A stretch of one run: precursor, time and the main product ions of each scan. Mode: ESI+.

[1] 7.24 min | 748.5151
157.1000; 1 | 709.4819; 2 | 709.7368; 2 | 709.9861; 2 | 719.4927; 25 |
719.9955; 16 | 720.5001; 5 | 746.0065; 2 | 746.2585; 3 | 746.5085; 3 |
746.7617; 2 | 748.5144; 100

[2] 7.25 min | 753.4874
709.7362; 4 | 709.9843; 5 | 719.4922; 100 | 719.9937; 91 | 720.4955; 45 |
720.9974; 19 | 721.4998; 5 | 736.4929; 5 | 749.5182; 20 | 750.0198; 51 |
750.5201; 23 | 750.8344; 23 | 751.0234; 5 | 751.1674; 35 | 751.5016; 24 |
751.8361; 12

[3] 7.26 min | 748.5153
157.0996; 1 | 709.4854; 1 | 709.7345; 1 | 709.9866; 1 | 710.2346; 1 |
719.4926; 12 | 719.9938; 7 | 720.4971; 2 | 720.9958; 1 | 722.1525; 1 |
724.2452; 1 | 727.4855; 1 | 735.2513; 1 | 735.5079; 1 | 746.0076; 2 |
746.1609; 1 | 746.2579; 2 | 746.5076; 3 | 746.7644; 1 | 746.8346; 1 |
747.0117; 1 | 748.5147; 100

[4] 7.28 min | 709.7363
117.0640; 2 | 496.3220; 3 | 525.3448; 2 | 612.4050; 2 | 653.4338; 2 |
663.4568; 2 | 683.4594; 2 | 687.4648; 3 | 687.7946; 8 | 688.1252; 5 |
692.4655; 2 | 693.2076; 2 | 693.4600; 2 | 706.3879; 2 | 706.7996; 17 |
707.1357; 13 | 707.4691; 20 | 707.7138; 3 | 707.8040; 7 | 707.9749; 2 |
708.1366; 4 | 709.7358; 100

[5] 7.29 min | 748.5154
157.1005; 1 | 709.4811; 1 | 709.7338; 1 | 709.9890; 1 | 719.4930; 3 |
719.9946; 2 | 720.4942; 1 | 724.4948; 1 | 746.0107; 1 | 746.1652; 1 |
746.2609; 2 | 746.5059; 2 | 746.7595; 1 | 747.0090; 1 | 748.5148; 100

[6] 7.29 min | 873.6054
748.5178; 2 | 749.0204; 1 | 818.8819; 2 | 819.2148; 4 | 819.5560; 2 |
819.8834; 2 | 840.3341; 1 | 840.5856; 1 | 843.5734; 3 | 844.0774; 3 |
844.5842; 32 | 845.0863; 24 | 845.5873; 8 | 846.0934; 3 | 852.9059; 1 |
853.2413; 2 | 853.5749; 2 | 854.8435; 3 | 855.0964; 2 | 855.3532; 2 |
869.8671; 1 | 873.6066; 100

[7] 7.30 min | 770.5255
157.1000; 2 | 685.4302; 2 | 709.7402; 2 | 710.2352; 1 | 712.1400; 2 |
712.4781; 1 | 721.4767; 2 | 721.8140; 2 | 722.1583; 2 | 723.9925; 2 |
724.2454; 3 | 724.4921; 3 | 750.8325; 4 | 751.1671; 3 | 751.5010; 2 |
767.1471; 2 | 767.4791; 3 | 767.7997; 2 | 768.0247; 1 | 768.2813; 2 |
768.5150; 2 | 770.5255; 100

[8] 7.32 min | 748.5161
157.1001; 1 | 709.7358; 1 | 709.9851; 1 | 719.4977; 1 | 746.0104; 1 |
746.1623; 1 | 746.2624; 2 | 746.5070; 1 | 746.7608; 1 | 748.5156; 100

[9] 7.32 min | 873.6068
748.5168; 2 | 749.0153; 2 | 818.8848; 2 | 819.2208; 2 | 819.5526; 3 |
819.8887; 1 | 840.5790; 1 | 840.8425; 1 | 843.5767; 1 | 844.0725; 1 |
844.5829; 15 | 845.0854; 10 | 845.5840; 4 | 846.0903; 1 | 852.9036; 1 |
853.2369; 2 | 853.5758; 2 | 854.5928; 1 | 854.8456; 2 | 855.0911; 2 |
855.3450; 1 | 873.6057; 100

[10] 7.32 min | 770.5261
685.4355; 3 | 709.4852; 2 | 709.7399; 4 | 710.2365; 1 | 721.4824; 2 |
721.8177; 4 | 722.1530; 2 | 723.9925; 3 | 724.2482; 4 | 724.4998; 3 |
724.7493; 3 | 735.2549; 2 | 735.5045; 1 | 746.4933; 2 | 750.8340; 2 |
751.1702; 2 | 767.4843; 3 | 768.0295; 2 | 768.2686; 2 | 768.5111; 2 |
768.7755; 2 | 770.5240; 100

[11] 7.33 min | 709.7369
371.2300; 2 | 467.3060; 2 | 554.3692; 2 | 641.4338; 3 | 663.4480; 2 |
670.9595; 2 | 683.7952; 2 | 687.4604; 5 | 687.8018; 4 | 688.1290; 3 |
688.4554; 2 | 692.1282; 2 | 693.2061; 2 | 706.8051; 24 | 707.1365; 27 |
707.4716; 19 | 707.7182; 4 | 707.8080; 10 | 707.9605; 5 | 708.1360; 5 |
708.2189; 4 | 709.7363; 100

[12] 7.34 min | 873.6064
117.0651; 1 | 748.5166; 2 | 749.0198; 2 | 749.5181; 1 | 818.8817; 2 |
819.2151; 3 | 819.5504; 2 | 840.5792; 1 | 843.5786; 1 | 844.0760; 1 |
844.5840; 7 | 845.0867; 5 | 845.5839; 2 | 852.9080; 2 | 853.2406; 2 |
853.5740; 2 | 853.9072; 1 | 854.5922; 1 | 854.8450; 1 | 855.0949; 2 |
855.3418; 1 | 873.6066; 100

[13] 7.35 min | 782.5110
748.5150; 100 | 749.0161; 94 | 749.5182; 50 | 750.0191; 20 | 750.5188; 5 |
756.1760; 5 | 778.5406; 14 | 779.0425; 22 | 779.5383; 7

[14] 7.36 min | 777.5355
721.8137; 2 | 748.5143; 49 | 749.0170; 32 | 749.5176; 10 | 750.0220; 3 |
755.5058; 3 | 755.8434; 5 | 756.1753; 5 | 756.5152; 2 | 775.1841; 3 |
775.5202; 6 | 775.8524; 5 | 777.5370; 100

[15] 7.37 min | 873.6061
175.1131; 1 | 748.5153; 1 | 749.0150; 1 | 749.5201; 1 | 818.8848; 1 |
819.2173; 1 | 819.5506; 1 | 836.5712; 1 | 840.8326; 1 | 843.5749; 1 |
844.5826; 2 | 845.0874; 2 | 845.5847; 1 | 852.9103; 1 | 853.2450; 2 |
853.5743; 2 | 854.8464; 1 | 855.0955; 1 | 855.3437; 1 | 855.5924; 1 |
869.6006; 1 | 873.6063; 100

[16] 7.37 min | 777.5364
721.8141; 2 | 748.5148; 36 | 749.0166; 23 | 749.5178; 8 | 755.5068; 4 |
755.8415; 4 | 756.1782; 2 | 756.5109; 2 | 774.8594; 1 | 775.1886; 3 |
775.5195; 5 | 775.8521; 3 | 777.5361; 100

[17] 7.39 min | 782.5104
748.5153; 100 | 749.0178; 88 | 749.5183; 49 | 750.0204; 17 | 750.5242; 4 |
755.8411; 5 | 756.1760; 5 | 778.0433; 4 | 778.5402; 33 | 779.0405; 44 |
779.5402; 17

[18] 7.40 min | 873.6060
117.0648; 1 | 175.1120; 1 | 748.5117; 1 | 749.0161; 1 | 749.5175; 1 |
818.8825; 1 | 819.2130; 2 | 819.5511; 1 | 840.3333; 1 | 840.5812; 1 |
840.8339; 1 | 844.5860; 1 | 845.0841; 1 | 852.9028; 1 | 853.2372; 1 |
853.5720; 1 | 853.9090; 1 | 854.5914; 1 | 854.8376; 1 | 855.0930; 1 |
855.3404; 1 | 873.6058; 100

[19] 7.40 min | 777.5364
157.0993; 1 | 721.4858; 1 | 721.8168; 1 | 722.1526; 1 | 748.5145; 18 |
749.0164; 11 | 749.5175; 4 | 750.0236; 1 | 755.5078; 3 | 755.8448; 4 |
756.1746; 2 | 756.5131; 2 | 760.7741; 1 | 774.8553; 3 | 775.1859; 4 |
775.5214; 5 | 775.8528; 3 | 777.5368; 100

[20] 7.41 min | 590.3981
519.2589; 5 | 587.5477; 86 | 588.5513; 45 | 590.3979; 100

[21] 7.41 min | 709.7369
409.2600; 2 | 438.2834; 3 | 554.3663; 2 | 607.3938; 2 | 653.4412; 3 |
663.4437; 2 | 687.4605; 7 | 687.7963; 4 | 688.1298; 3 | 688.4625; 2 |
692.1174; 2 | 693.2056; 2 | 706.4485; 2 | 706.8054; 29 | 707.1431; 38 |
707.4733; 27 | 707.7111; 9 | 707.8080; 14 | 707.9626; 7 | 708.1439; 6 |
708.2175; 5 | 709.7355; 100

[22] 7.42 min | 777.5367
157.0994; 2 | 721.4876; 1 | 724.2442; 1 | 724.4977; 1 | 738.7569; 1 |
739.0058; 1 | 748.5161; 8 | 749.0165; 5 | 749.5150; 2 | 755.5082; 3 |
755.8426; 3 | 756.1771; 2 | 756.5117; 1 | 761.0200; 1 | 774.8556; 3 |
775.1870; 3 | 775.5217; 4 | 775.8502; 3 | 777.5362; 100

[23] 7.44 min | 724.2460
685.4379; 67 | 686.4409; 26 | 687.4454; 5 | 702.1384; 5 | 707.1499; 4 |
707.4760; 4 | 709.4874; 21 | 709.7361; 38 | 709.9858; 28 | 710.2370; 18 |
710.4841; 6 | 720.4987; 10 | 720.7470; 4 | 721.0010; 17 | 721.2463; 6 |
721.4867; 46 | 721.8201; 45 | 721.9883; 4 | 722.1520; 33 | 722.2307; 4 |
722.4827; 24 | 724.2474; 100

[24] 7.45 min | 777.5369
157.1000; 1 | 748.5120; 2 | 749.0170; 1 | 755.5060; 1 | 755.8433; 2 |
756.1780; 2 | 756.5063; 1 | 774.8549; 3 | 775.1904; 4 | 775.2877; 1 |
775.5251; 3 | 775.8558; 2 | 777.5366; 100

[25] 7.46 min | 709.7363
438.2782; 2 | 467.3121; 2 | 554.3660; 3 | 641.4326; 2 | 653.4332; 2 |
671.4479; 2 | 687.4608; 4 | 687.7911; 5 | 688.1288; 5 | 692.1307; 2 |
692.4665; 2 | 706.4760; 2 | 706.6897; 2 | 706.8092; 28 | 707.1444; 35 |
707.4760; 26 | 707.7212; 9 | 707.8122; 13 | 707.9686; 7 | 708.1420; 4 |
708.2153; 8 | 709.7344; 100

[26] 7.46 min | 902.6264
777.5328; 3 | 778.0378; 4 | 778.5497; 2 | 838.5635; 2 | 838.8997; 2 |
839.2347; 1 | 853.2375; 2 | 853.5792; 2 | 853.9075; 2 | 866.0933; 2 |
872.5942; 3 | 873.0971; 2 | 873.6053; 33 | 874.1075; 25 | 874.6104; 11 |
875.1042; 2 | 898.8771; 3 | 899.1302; 2 | 902.6270; 100

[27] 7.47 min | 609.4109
104.9650; 1 | 117.0653; 1 | 172.9567; 1 | 176.0463; 1 | 184.8694; 1 |
186.9757; 1 | 214.9490; 1 | 228.9700; 1 | 240.9514; 1 | 254.9685; 1 |
380.2345; 1 | 467.3034; 1 | 589.3968; 1 | 589.7267; 1 | 590.0638; 6 |
590.3964; 7 | 590.7321; 4 | 591.0684; 2 | 606.3981; 1 | 607.3996; 1 |
607.4768; 1 | 609.4102; 100

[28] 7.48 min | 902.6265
777.5370; 2 | 778.0388; 3 | 778.5389; 2 | 823.5503; 1 | 838.5686; 2 |
838.9017; 1 | 840.5827; 1 | 852.9137; 1 | 853.2441; 2 | 853.5800; 1 |
872.5933; 3 | 873.1036; 2 | 873.6086; 23 | 874.1081; 16 | 874.6100; 7 |
875.1102; 2 | 898.6282; 2 | 898.8781; 2 | 899.1189; 2 | 899.3831; 1 |
901.1094; 2 | 902.6273; 100

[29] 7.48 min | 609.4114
104.9646; 1 | 158.9410; 1 | 172.9603; 1 | 175.1105; 1 | 186.9774; 1 |
228.9673; 1 | 240.9509; 1 | 254.9670; 1 | 331.2023; 1 | 563.3851; 1 |
590.0627; 6 | 590.3975; 6 | 590.7312; 3 | 591.0616; 1 | 606.0646; 1 |
609.4108; 100

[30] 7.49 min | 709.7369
409.2629; 2 | 496.3234; 2 | 525.3447; 2 | 607.3862; 2 | 612.4124; 2 |
612.9086; 2 | 687.1215; 2 | 687.4609; 5 | 687.7943; 3 | 688.1316; 3 |
688.4697; 2 | 706.1235; 2 | 706.4761; 2 | 706.8102; 32 | 707.1442; 36 |
707.4736; 25 | 707.7151; 10 | 707.8127; 9 | 707.9634; 9 | 708.1412; 4 |
708.2148; 3 | 709.7366; 100

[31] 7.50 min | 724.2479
685.4382; 66 | 686.4402; 23 | 687.4444; 5 | 702.4696; 5 | 702.8085; 5 |
707.4717; 4 | 709.4862; 20 | 709.7374; 37 | 709.9874; 35 | 710.2397; 20 |
710.4863; 7 | 720.5001; 4 | 720.7416; 6 | 720.9971; 13 | 721.1456; 4 |
721.4854; 29 | 721.8195; 24 | 722.1537; 15 | 722.2225; 6 | 722.4848; 15 |
722.7352; 5 | 724.2463; 100

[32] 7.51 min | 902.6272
766.5430; 1 | 777.5375; 2 | 778.0387; 1 | 778.5449; 1 | 823.8936; 1 |
838.2302; 1 | 838.5604; 2 | 838.9039; 1 | 842.8947; 1 | 853.2386; 1 |
853.5751; 1 | 857.9083; 1 | 865.5885; 1 | 866.0967; 1 | 872.5968; 1 |
873.0948; 1 | 873.6053; 10 | 874.1096; 7 | 874.6093; 3 | 898.8857; 2 |
899.1302; 1 | 902.6272; 100

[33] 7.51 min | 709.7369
496.3247; 3 | 525.3403; 3 | 551.3408; 3 | 658.4459; 2 | 687.1249; 3 |
687.4631; 7 | 687.7958; 10 | 688.1357; 4 | 688.4672; 3 | 692.1262; 3 |
696.7170; 3 | 706.1347; 3 | 706.4724; 4 | 706.8115; 27 | 707.1432; 30 |
707.4761; 25 | 707.7175; 12 | 707.8115; 15 | 707.9712; 7 | 708.1492; 7 |
708.2213; 7 | 709.7362; 100

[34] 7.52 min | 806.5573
157.1002; 2 | 771.7785; 2 | 777.5363; 47 | 778.0394; 37 | 778.5422; 11 |
779.0415; 2 | 786.2851; 2 | 786.5392; 2 | 786.7944; 2 | 789.5364; 3 |
789.8695; 3 | 793.7870; 2 | 804.2082; 12 | 804.5429; 18 | 804.7980; 7 |
804.8755; 12 | 805.0489; 7 | 806.5577; 100

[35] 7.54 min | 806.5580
157.0988; 2 | 771.5314; 1 | 777.5366; 30 | 778.0380; 19 | 778.5400; 7 |
786.2919; 2 | 786.5371; 2 | 786.7863; 2 | 789.5253; 2 | 789.8643; 2 |
804.2053; 6 | 804.5409; 13 | 804.7969; 6 | 804.8772; 6 | 805.0508; 5 |
806.5575; 100

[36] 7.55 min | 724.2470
685.4359; 51 | 686.4395; 21 | 687.4416; 7 | 702.1331; 4 | 702.4713; 5 |
702.7983; 3 | 709.4868; 22 | 709.7357; 29 | 709.9857; 30 | 710.2355; 15 |
710.4850; 8 | 720.7433; 6 | 720.9981; 5 | 721.1522; 5 | 721.4851; 17 |
721.8179; 19 | 721.9739; 4 | 722.1561; 14 | 722.2253; 10 | 722.4802; 12 |
722.7316; 5 | 724.2469; 100

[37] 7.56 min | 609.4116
590.0633; 1 | 609.4110; 100

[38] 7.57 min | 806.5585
157.0989; 2 | 215.1458; 1 | 724.2501; 1 | 760.5158; 1 | 775.5162; 1 |
777.5361; 15 | 778.0370; 10 | 778.5401; 3 | 780.5184; 1 | 786.2872; 1 |
786.5415; 2 | 786.7987; 1 | 789.5262; 2 | 789.8692; 1 | 790.2009; 1 |
794.0407; 1 | 804.2068; 3 | 804.5397; 7 | 804.7978; 4 | 804.8760; 4 |
805.0488; 3 | 806.5575; 100

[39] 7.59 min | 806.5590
157.1000; 2 | 760.5089; 1 | 775.5271; 1 | 777.5373; 7 | 778.0377; 5 |
778.5378; 2 | 780.5187; 1 | 786.0391; 1 | 786.2936; 2 | 786.5393; 1 |
786.7886; 1 | 789.5275; 1 | 789.8660; 1 | 793.5400; 1 | 793.7932; 1 |
794.0435; 1 | 804.2074; 3 | 804.5442; 6 | 804.7983; 3 | 804.8736; 3 |
805.0511; 3 | 806.5587; 100

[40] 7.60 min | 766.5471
126.0282; 2 | 138.0316; 5 | 168.0440; 3 | 524.3163; 24 | 525.3220; 8 |
685.4442; 2 | 709.4903; 2 | 709.9800; 2 | 723.9936; 3 | 724.2511; 3 |
724.4991; 5 | 724.7496; 3 | 740.8295; 5 | 741.1685; 6 | 741.5025; 4 |
741.8452; 2 | 746.0118; 2 | 746.2618; 3 | 746.7604; 2 | 749.7693; 2 |
750.0118; 2 | 766.5479; 100

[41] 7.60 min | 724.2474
496.3285; 3 | 685.4366; 57 | 686.4426; 19 | 687.4459; 3 | 702.8032; 2 |
709.4855; 19 | 709.7358; 30 | 709.9886; 21 | 710.2381; 13 | 710.4811; 5 |
720.7430; 5 | 720.8116; 3 | 720.9947; 4 | 721.1494; 4 | 721.4855; 18 |
721.8214; 18 | 721.9782; 8 | 722.1526; 9 | 722.2300; 16 | 722.4786; 18 |
722.7286; 8 | 724.2474; 100

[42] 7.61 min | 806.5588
157.1003; 2 | 760.5151; 1 | 771.7723; 1 | 775.5247; 1 | 777.5363; 2 |
778.0369; 1 | 780.1826; 1 | 780.5246; 1 | 786.2922; 1 | 786.5364; 1 |
786.7871; 1 | 790.1994; 1 | 793.7883; 1 | 794.2886; 1 | 804.2086; 1 |
804.5400; 3 | 804.7982; 2 | 804.8771; 1 | 805.0464; 3 | 806.5585; 100

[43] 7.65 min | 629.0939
80.9979; 1 | 117.0645; 1 | 172.9581; 1 | 175.1115; 1 | 215.1264; 1 |
228.9671; 1 | 389.2506; 1 | 438.2818; 1 | 447.2883; 1 | 467.8063; 1 |
525.8516; 1 | 608.7395; 1 | 609.0728; 1 | 609.4097; 12 | 609.7455; 10 |
610.0809; 4 | 610.4183; 3 | 612.9180; 1 | 627.4205; 1 | 627.5140; 1 |
627.5468; 1 | 629.0932; 100

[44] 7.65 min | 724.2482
554.3693; 3 | 685.4371; 60 | 686.4429; 20 | 687.4447; 3 | 709.4841; 15 |
709.7340; 27 | 709.9869; 22 | 710.2401; 11 | 710.4932; 6 | 720.7455; 4 |
720.8047; 4 | 720.9938; 5 | 721.1501; 7 | 721.2471; 3 | 721.4853; 26 |
721.8204; 24 | 721.9777; 8 | 722.1558; 18 | 722.2252; 17 | 722.4810; 21 |
722.7288; 7 | 724.2471; 100

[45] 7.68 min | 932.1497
766.5424; 1 | 806.5616; 2 | 807.0594; 2 | 857.5831; 2 | 872.2463; 2 |
872.5856; 3 | 872.9236; 3 | 873.2560; 2 | 877.2541; 2 | 877.5905; 2 |
877.9280; 2 | 901.6173; 2 | 902.6277; 14 | 903.1279; 13 | 903.6366; 5 |
904.1312; 2 | 906.2795; 3 | 906.6115; 5 | 906.9455; 4 | 907.2826; 3 |
930.6375; 13 | 932.1498; 100

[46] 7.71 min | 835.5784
685.4384; 5 | 686.4462; 2 | 760.5175; 2 | 766.5455; 6 | 767.5510; 2 |
774.8480; 2 | 775.1927; 3 | 779.8602; 2 | 794.5402; 2 | 806.5552; 30 |
807.0594; 21 | 807.5593; 7 | 808.8800; 2 | 809.2108; 8 | 809.5471; 7 |
809.8792; 4 | 810.2059; 2 | 814.5583; 2 | 816.0624; 2 | 833.5623; 2 |
833.8213; 2 | 835.5787; 100

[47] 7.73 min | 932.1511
117.0630; 1 | 186.1040; 1 | 806.5556; 1 | 835.5786; 1 | 872.5950; 1 |
872.9229; 1 | 876.9293; 2 | 877.2553; 3 | 877.5916; 2 | 877.9398; 1 |
902.6270; 4 | 903.1233; 3 | 903.6359; 2 | 906.2797; 2 | 906.6125; 3 |
906.9592; 2 | 907.2762; 1 | 907.6126; 1 | 911.2885; 1 | 911.6155; 1 |
930.6393; 10 | 932.1502; 100

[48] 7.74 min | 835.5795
157.0986; 2 | 685.4380; 3 | 686.4396; 2 | 766.5444; 3 | 775.5256; 1 |
779.5240; 2 | 794.0491; 2 | 794.5392; 2 | 794.8751; 2 | 806.5582; 14 |
807.0608; 11 | 807.5624; 5 | 808.8724; 2 | 809.2147; 6 | 809.5455; 7 |
809.8788; 3 | 810.2247; 2 | 813.8823; 2 | 814.2195; 2 | 814.5412; 2 |
833.8931; 2 | 835.5797; 100

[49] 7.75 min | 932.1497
117.0627; 1 | 780.5667; 1 | 852.0935; 1 | 872.2495; 1 | 872.9235; 1 |
876.9243; 2 | 877.2576; 3 | 877.5947; 2 | 877.9276; 1 | 902.6257; 2 |
903.1302; 1 | 903.6335; 1 | 906.2731; 1 | 906.6098; 2 | 906.9449; 2 |
907.2816; 1 | 910.9496; 1 | 911.2806; 1 | 911.6199; 1 | 911.9485; 1 |
930.6408; 9 | 932.1490; 100

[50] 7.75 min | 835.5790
157.0999; 2 | 685.4366; 3 | 775.1964; 1 | 780.1985; 2 | 794.0378; 2 |
794.5403; 2 | 806.5585; 9 | 807.0586; 6 | 807.5572; 2 | 808.8828; 2 |
809.2146; 5 | 809.5442; 5 | 809.8792; 3 | 810.2155; 1 | 813.8879; 2 |
814.2178; 1 | 814.5520; 2 | 819.5634; 1 | 832.0582; 1 | 833.5563; 2 |
833.8920; 2 | 835.5783; 100

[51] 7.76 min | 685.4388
104.9618; 1 | 172.9577; 1 | 186.9758; 2 | 226.9318; 1 | 254.9665; 1 |
519.2507; 2 | 628.7571; 7 | 629.0928; 5 | 629.4298; 3 | 643.4257; 1 |
647.3648; 9 | 648.3687; 2 | 648.4388; 1 | 662.1036; 1 | 663.1098; 2 |
663.4503; 2 | 663.7855; 1 | 682.1177; 1 | 682.4664; 1 | 682.7935; 1 |
683.4509; 1 | 685.4365; 100

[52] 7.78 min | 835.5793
157.0986; 2 | 685.4352; 2 | 779.5347; 1 | 779.8607; 1 | 780.1953; 1 |
780.5523; 1 | 793.7932; 1 | 794.5419; 1 | 806.5577; 3 | 807.0594; 2 |
808.8795; 1 | 809.2141; 3 | 809.5463; 3 | 809.8806; 1 | 813.5485; 1 |
813.8824; 1 | 814.2204; 1 | 814.5485; 1 | 819.5549; 1 | 833.2332; 1 |
833.5574; 1 | 835.5789; 100

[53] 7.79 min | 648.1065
172.9612; 1 | 214.9531; 1 | 608.4158; 2 | 628.0897; 3 | 628.4209; 3 |
628.7604; 27 | 629.0931; 32 | 629.4263; 19 | 629.7605; 6 | 630.0952; 2 |
648.1061; 100

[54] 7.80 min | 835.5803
157.0998; 2 | 685.4353; 1 | 686.4382; 1 | 779.5267; 1 | 779.8618; 1 |
780.1979; 1 | 780.5632; 1 | 806.5621; 1 | 807.0607; 1 | 809.2133; 1 |
809.5488; 1 | 809.8828; 1 | 813.5551; 1 | 813.8875; 2 | 814.2171; 1 |
814.5483; 1 | 816.0602; 1 | 819.5543; 1 | 833.5579; 1 | 833.8983; 1 |
834.0738; 1 | 835.5803; 100

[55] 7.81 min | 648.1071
117.0619; 1 | 172.9597; 1 | 608.4219; 2 | 609.4224; 2 | 628.0876; 3 |
628.4198; 2 | 628.7585; 25 | 629.0939; 23 | 629.4294; 18 | 629.7603; 6 |
648.1061; 100

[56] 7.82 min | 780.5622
138.0309; 4 | 168.0449; 2 | 226.0515; 2 | 524.3171; 15 | 525.3187; 4 |
538.3321; 10 | 539.3376; 3 | 724.2473; 2 | 735.5063; 2 | 736.7344; 2 |
738.7527; 2 | 739.0105; 2 | 755.8436; 2 | 760.1848; 2 | 760.5167; 4 |
760.7725; 2 | 760.8497; 2 | 761.5226; 2 | 777.5369; 2 | 778.5474; 4 |
779.0436; 4 | 780.5624; 100

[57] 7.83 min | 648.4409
447.2824; 1 | 608.4183; 4 | 628.4233; 2 | 628.7578; 23 | 629.0922; 15 |
629.4276; 11 | 629.7626; 5 | 630.0990; 2 | 645.5609; 1 | 648.4404; 100

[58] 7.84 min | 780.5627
126.0282; 2 | 138.0301; 3 | 168.0436; 2 | 524.3173; 17 | 525.3191; 5 |
538.3339; 8 | 539.3354; 3 | 724.2455; 2 | 724.4947; 2 | 736.7364; 3 |
738.7563; 3 | 739.0060; 2 | 739.2625; 2 | 755.5090; 2 | 760.5200; 3 |
760.7661; 2 | 760.8494; 2 | 761.0209; 2 | 777.5321; 2 | 778.5439; 4 |
779.0427; 3 | 780.5611; 100

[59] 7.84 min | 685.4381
184.8655; 1 | 519.2586; 2 | 628.7586; 3 | 629.0959; 3 | 629.4210; 1 |
629.7551; 1 | 647.3669; 2 | 648.3628; 1 | 662.1145; 1 | 662.7784; 3 |
663.1130; 3 | 663.4539; 2 | 663.7828; 1 | 666.7764; 1 | 667.4537; 1 |
667.7911; 1 | 682.1285; 3 | 682.4687; 3 | 682.7952; 2 | 683.1281; 1 |
683.4388; 1 | 685.4369; 100

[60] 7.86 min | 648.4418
117.0640; 1 | 175.1118; 1 | 447.2860; 1 | 496.3212; 1 | 608.4189; 4 |
609.4222; 2 | 628.0795; 1 | 628.4221; 1 | 628.7596; 12 | 629.0926; 10 |
629.4289; 6 | 629.7592; 3 | 630.0991; 1 | 648.4407; 100

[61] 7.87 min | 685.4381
186.9765; 1 | 519.2618; 2 | 628.7576; 3 | 629.0923; 2 | 647.3613; 1 |
648.1088; 1 | 662.1098; 1 | 662.4375; 1 | 662.7814; 3 | 663.1173; 3 |
663.4556; 3 | 663.7808; 1 | 666.7844; 1 | 667.1111; 1 | 667.4553; 2 |
667.7876; 1 | 682.1286; 3 | 682.4628; 3 | 682.8000; 3 | 683.1325; 2 |
683.4331; 1 | 685.4368; 100

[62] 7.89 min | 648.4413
117.0641; 1 | 175.1132; 1 | 447.2865; 1 | 554.3644; 1 | 608.4194; 4 |
609.4233; 2 | 628.7598; 5 | 629.0930; 4 | 629.4252; 2 | 629.7606; 1 |
645.5466; 1 | 648.4406; 100

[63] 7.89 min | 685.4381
520.2642; 1 | 628.7547; 1 | 629.0922; 1 | 647.3722; 1 | 647.4286; 1 |
648.1060; 1 | 648.4341; 1 | 662.7787; 3 | 663.1148; 3 | 663.4500; 3 |
663.7837; 2 | 666.7811; 1 | 667.1186; 1 | 667.4449; 2 | 667.7873; 3 |
668.1281; 1 | 681.7937; 1 | 682.1251; 4 | 682.4656; 6 | 682.7957; 4 |
683.1356; 2 | 685.4369; 100

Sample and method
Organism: Paenibacillus
Instrument: impact HD
Study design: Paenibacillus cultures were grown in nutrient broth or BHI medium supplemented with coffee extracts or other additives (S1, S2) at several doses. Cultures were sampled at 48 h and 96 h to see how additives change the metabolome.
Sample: time: 48 h; material: bacterial culture extract; medium: Nutrient Broth; treatment: no additive
Data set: Paenibacillus spp with coffee extracts Pilot 1
